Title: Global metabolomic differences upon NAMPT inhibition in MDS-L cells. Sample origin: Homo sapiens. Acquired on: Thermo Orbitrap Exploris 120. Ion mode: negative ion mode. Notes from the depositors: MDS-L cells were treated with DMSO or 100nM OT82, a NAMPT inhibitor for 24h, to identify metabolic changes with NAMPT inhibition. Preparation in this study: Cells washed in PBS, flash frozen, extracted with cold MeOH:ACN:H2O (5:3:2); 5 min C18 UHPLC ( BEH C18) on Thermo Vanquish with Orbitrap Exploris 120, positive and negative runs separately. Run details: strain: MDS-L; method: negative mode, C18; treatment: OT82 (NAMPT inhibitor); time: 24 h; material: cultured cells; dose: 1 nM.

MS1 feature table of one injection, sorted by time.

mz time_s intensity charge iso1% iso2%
236.916 229 1.1e5 - - -
156.997 229 1.1e5 - - -
165.019 229 9.2e4 - - -
227.165 229 7.0e4 - - -
219.864 229 5.1e4 - - -
299.223 229 4.9e4 - - -
229.181 229 4.1e4 - - -
299.186 229 3.9e4 - - -
116.934 229 3.1e5 - - -
217.003 229 2.1e5 - - -
146.926 229 1.0e5 - - -
313.238 229 8.6e4 - - -
143.108 229 7.7e4 - - -
346.056 229 6.2e4 - - -
243.197 229 5.8e4 - - -
148.924 229 5.3e4 - - -
426.022 229 3.7e4 - - -
328.984 229 3.6e4 - - -
205.072 229 3.6e4 - - -
132.929 229 2.7e5 - - -
157.123 229 2.7e5 - - -
327.254 229 8.8e4 - - -
241.181 229 6.3e4 - - -
241.075 229 6.0e4 - - -
840.383 229 4.1e4 - - -
317.124 229 4.1e4 - - -
156.895 230 1.8e5 - - -
339.200 230 5.3e4 - - -
156.001 230 3.4e4 - - -
931.818 230 3.1e4 - - -
245.067 230 2.9e4 - - -
171.139 230 3.2e5 - - -
237.871 230 1.5e5 - - -
255.197 230 1.1e5 - - -
88.988 230 9.0e4 - - -
242.873 230 8.0e4 - - -
204.904 230 6.2e4 - - -
838.540 230 2.7e4 - - -
160.893 230 1.9e5 - - -
159.894 230 1.9e5 - - -
234.872 230 1.2e5 - - -
239.871 230 9.1e4 - - -
933.874 230 4.7e4 - - -
452.338 230 4.3e4 - - -
585.365 230 3.7e4 - - -
82.029 230 2.9e4 - - -
240.871 231 2.0e5 - - -
271.228 231 1.5e5 1 19 -
238.870 231 1.5e5 - - -
340.796 231 1.3e5 - - -
158.893 231 1.0e5 - - -
236.870 231 7.1e4 - - -
369.301 231 6.7e4 - - -
339.796 231 6.1e4 - - -
299.044 231 5.8e4 - - -
636.388 231 3.3e4 - - -
269.212 231 1.6e5 1 21 -
338.795 231 1.2e5 - - -
185.155 231 9.6e4 - - -
337.797 231 9.0e4 - - -
334.798 231 7.1e4 - - -
336.796 231 5.1e4 - - -
342.798 231 5.1e4 - - -
143.916 231 3.9e4 - - -
300.103 231 3.0e4 - - -
580.362 232 2.7e4 - - -
244.095 232 5.4e4 - - -
364.961 232 4.1e4 - - -
378.241 232 4.9e4 - - -
135.895 232 1.6e5 - - -
199.170 232 1.2e5 - - -
132.900 232 6.7e4 - - -
297.244 232 6.4e4 - - -
137.892 232 5.6e4 - - -
411.348 232 3.6e4 - - -
282.958 233 1.0e5 - - -
106.041 233 8.6e4 - - -
380.935 233 2.7e4 - - -
176.895 233 6.5e4 - - -
196.910 233 5.9e4 - - -
273.883 233 9.2e4 - - -
298.932 234 7.3e4 - - -
299.259 234 4.3e4 - - -
274.887 234 4.1e4 - - -
178.973 234 1.6e5 - - -
318.891 234 4.2e4 - - -
401.302 234 3.6e4 - - -
260.976 234 7.7e4 - - -
434.864 234 3.4e4 - - -
320.914 234 3.1e4 - - -
216.928 234 1.5e5 - - -
339.003 234 6.2e4 - - -
336.878 234 3.1e4 - - -
272.883 235 4.1e5 - - -
192.911 235 2.1e5 - - -
200.955 235 5.1e4 - - -
358.869 235 3.9e4 - - -
258.913 235 3.3e4 - - -
106.041 235 1.6e5 - - -
213.186 235 5.0e4 - - -
